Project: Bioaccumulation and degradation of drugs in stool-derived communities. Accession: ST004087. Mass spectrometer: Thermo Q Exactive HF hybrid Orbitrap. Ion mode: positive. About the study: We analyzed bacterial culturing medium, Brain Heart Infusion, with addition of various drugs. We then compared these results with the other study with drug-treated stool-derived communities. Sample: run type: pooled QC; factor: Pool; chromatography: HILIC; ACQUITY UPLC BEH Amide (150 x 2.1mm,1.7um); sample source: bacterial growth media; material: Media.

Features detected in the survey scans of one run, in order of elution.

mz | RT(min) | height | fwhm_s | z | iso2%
293.136 | 3.06 | 3.5e5 | 2 | - | -
243.151 | 3.06 | 3.2e5 | 2 | - | -
491.788 | 3.07 | 2.1e6 | 2 | 2 | -
328.194 | 3.07 | 6.9e5 | 3 | 3 | -
420.715 | 3.07 | 6.5e5 | 3 | 2 | -
200.637 | 3.07 | 5.4e5 | 3 | - | -
300.198 | 3.07 | 4.0e5 | 3 | 2 | -
587.310 | 3.07 | 3.8e5 | 3 | 2 | -
151.035 | 3.07 | 5.7e5 | 7 | - | -
156.593 | 3.07 | 5.1e5 | 3 | - | -
142.590 | 3.07 | 4.8e5 | 3 | - | -
484.781 | 3.07 | 3.4e5 | 2 | 2 | -
380.217 | 3.08 | 7.2e5 | 3 | 2 | -
187.629 | 3.09 | 5.5e5 | 3 | - | -
201.632 | 3.09 | 3.3e5 | 3 | - | -
173.626 | 3.09 | 3.1e5 | 3 | - | -
284.172 | 3.10 | 4.3e6 | 5 | 1 | -
166.114 | 3.10 | 1.0e6 | 3 | 2 | -
352.118 | 3.10 | 7.7e5 | 2 | 1 | -
216.632 | 3.10 | 3.5e5 | 3 | - | -
152.111 | 3.10 | 5.4e5 | 3 | 2 | -
275.208 | 3.11 | 2.5e6 | 3 | 1 | -
303.214 | 3.11 | 1.7e6 | 4 | 1 | -
412.231 | 3.11 | 5.2e5 | 3 | - | -
346.245 | 3.11 | 4.9e5 | 4 | - | -
312.178 | 3.11 | 4.3e5 | 6 | - | -
376.256 | 3.11 | 3.1e5 | 3 | - | -
266.658 | 3.12 | 9.2e5 | 3 | 2 | -
357.693 | 3.12 | 7.3e5 | 4 | 2 | -
532.309 | 3.12 | 4.6e5 | 3 | 1 | -
79.022 | 3.14 | 4.5e6 | 8 | - | -
118.065 | 3.14 | 1.7e6 | 5 | - | -
322.175 | 3.14 | 4.8e5 | 5 | 2 | -
390.704 | 3.15 | 9.4e5 | 3 | 2 | -
426.223 | 3.15 | 3.6e5 | 3 | 2 | -
104.071 | 3.16 | 1.2e6 | 3 | - | -
146.165 | 3.17 | 2.2e6 | 14 | 1 | -
107.071 | 3.17 | 7.5e5 | 38 | - | -
203.223 | 3.17 | 4.2e5 | 11 | 1 | -
100.076 | 3.19 | 1.1e6 | 4 | - | -
118.066 | 3.20 | 2.1e6 | 2 | - | -
74.097 | 3.20 | 1.3e6 | 7 | - | -
118.065 | 3.22 | 2.2e6 | 5 | - | -
114.092 | 3.22 | 1.0e6 | 2 | - | -
86.060 | 3.23 | 1.1e6 | 5 | - | -
95.049 | 3.24 | 5.1e5 | 8 | - | -
214.100 | 3.24 | 3.5e5 | 16 | - | -
116.071 | 3.24 | 2.0e6 | 2 | - | -
72.081 | 3.25 | 1.9e6 | 14 | - | -
104.071 | 3.25 | 1.3e6 | 18 | - | -
114.092 | 3.26 | 1.2e6 | 2 | - | -
60.045 | 3.26 | 1.1e6 | 3 | - | -
116.071 | 3.27 | 2.0e6 | 5 | - | -
125.986 | 3.28 | 1.1e6 | 14 | 1 | -
167.013 | 3.28 | 8.8e5 | 16 | - | -
74.097 | 3.31 | 1.4e6 | 5 | - | -
107.071 | 3.31 | 7.9e5 | 9 | - | -
100.076 | 3.32 | 1.2e6 | 9 | - | -
426.223 | 3.32 | 3.6e5 | 8 | 2 | -
90.055 | 3.34 | 4.1e6 | 2 | - | -
116.071 | 3.34 | 1.9e6 | 4 | - | -
144.066 | 3.36 | 5.1e5 | 29 | - | -
214.102 | 3.36 | 4.0e5 | 20 | - | -
95.050 | 3.37 | 6.8e5 | 16 | - | -
84.045 | 3.37 | 4.5e5 | 26 | - | -
118.065 | 3.37 | 2.3e6 | 8 | - | -
72.081 | 3.37 | 2.0e6 | 5 | - | -
100.076 | 3.37 | 1.4e6 | 6 | - | -
60.045 | 3.37 | 1.2e6 | 2 | - | -
102.055 | 3.37 | 7.6e5 | 27 | 1 | -
74.061 | 3.37 | 6.4e5 | 33 | - | -
214.080 | 3.37 | 3.7e5 | 20 | - | -
86.060 | 3.38 | 1.5e6 | 18 | - | -
114.092 | 3.38 | 1.3e6 | 9 | - | -
61.040 | 3.38 | 7.8e5 | 15 | - | -
107.071 | 3.38 | 7.7e5 | 8 | - | -
158.027 | 3.39 | 1.7e6 | 20 | - | -
60.045 | 3.39 | 1.2e6 | 4 | - | -
90.055 | 3.40 | 4.0e6 | 18 | - | -
61.040 | 3.44 | 1.1e6 | 3 | - | -
114.092 | 3.45 | 1.3e6 | 5 | - | -
100.076 | 3.46 | 1.3e6 | 11 | - | -
60.045 | 3.47 | 1.2e6 | 5 | - | -
89.060 | 3.47 | 4.5e5 | 26 | - | -
84.045 | 3.47 | 3.6e5 | 15 | - | -
116.071 | 3.47 | 1.8e6 | 8 | - | -
114.092 | 3.52 | 1.2e6 | 8 | - | -
61.040 | 3.52 | 8.5e5 | 2 | - | -
118.065 | 3.52 | 2.3e6 | 4 | - | -
86.060 | 3.56 | 9.2e5 | 1 | - | -
60.045 | 3.58 | 1.3e6 | 4 | - | -
61.040 | 3.58 | 1.1e6 | 4 | - | -
86.061 | 3.58 | 9.3e5 | 8 | - | -
118.065 | 3.59 | 2.3e6 | 4 | - | -
120.081 | 3.59 | 1.2e6 | 15 | - | -
84.081 | 3.62 | 5.6e5 | 5 | - | -
79.022 | 3.63 | 4.5e6 | 4 | - | -
74.097 | 3.63 | 1.2e6 | 7 | - | -
166.097 | 3.63 | 3.8e5 | 11 | - | -
114.092 | 3.65 | 1.1e6 | 3 | - | -
60.045 | 3.65 | 1.5e6 | 3 | - | -
79.022 | 3.69 | 4.5e6 | 7 | - | -
61.040 | 3.70 | 1.1e6 | 3 | - | -
88.112 | 3.72 | 8.0e5 | 37 | - | -
114.092 | 3.73 | 1.2e6 | 4 | - | -
74.097 | 3.73 | 9.1e5 | 2 | - | -
86.060 | 3.74 | 7.5e5 | 5 | - | -
100.076 | 3.75 | 1.1e6 | 3 | - | -
61.040 | 3.75 | 1.1e6 | 3 | - | -
84.081 | 3.75 | 7.5e5 | 6 | - | -
60.045 | 3.77 | 1.8e6 | 3 | - | -
